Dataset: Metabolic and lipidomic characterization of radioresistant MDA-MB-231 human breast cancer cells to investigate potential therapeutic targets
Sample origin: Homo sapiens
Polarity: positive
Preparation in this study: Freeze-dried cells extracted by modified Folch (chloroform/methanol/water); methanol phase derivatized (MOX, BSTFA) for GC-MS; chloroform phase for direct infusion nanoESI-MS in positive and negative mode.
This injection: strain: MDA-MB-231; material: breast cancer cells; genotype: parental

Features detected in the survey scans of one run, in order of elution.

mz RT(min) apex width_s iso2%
831.3 0.12 1.6e4 11 -
719.5 0.12 1.6e4 3 -
1027.3 0.12 1.5e4 3 -
630.6 0.12 1.4e4 1 -
677.2 0.12 1.4e4 2 -
810.5 0.12 2.5e4 7 -
785.9 0.12 2.5e4 1 -
614.9 0.12 2.0e4 5 -
790.9 0.12 1.8e4 3 -
592.0 0.12 1.7e4 6 -
943.9 0.12 1.6e4 2 -
1042.3 0.12 1.5e4 2 -
608.2 0.13 2.3e4 7 -
592.3 0.13 2.2e4 3 -
611.8 0.13 2.0e4 2 -
1129.4 0.13 1.9e4 2 -
895.3 0.13 1.9e4 6 -
823.8 0.13 1.8e4 1 -
843.1 0.13 1.7e4 4 -
586.1 0.13 1.5e4 6 -
627.8 0.13 1.5e4 2 -
813.5 0.13 1.5e4 7 -
764.4 0.13 1.5e4 5 -
718.5 0.13 2.3e4 5 -
798.4 0.13 1.9e4 10 -
794.9 0.13 1.7e4 2 -
721.2 0.13 1.7e4 1 -
504.6 0.13 1.9e4 3 -
576.0 0.13 1.9e4 5 -
1008.7 0.13 1.8e4 3 -
795.6 0.13 1.7e4 5 -
768.9 0.13 1.6e4 2 -
1038.5 0.13 1.5e4 3 -
1057.8 0.13 1.5e4 3 -
768.4 0.13 2.4e4 4 -
746.7 0.13 2.3e4 2 -
772.6 0.13 1.8e4 4 -
480.6 0.13 1.6e4 2 -
567.0 0.13 1.5e4 3 -
591.4 0.13 1.5e4 2 -
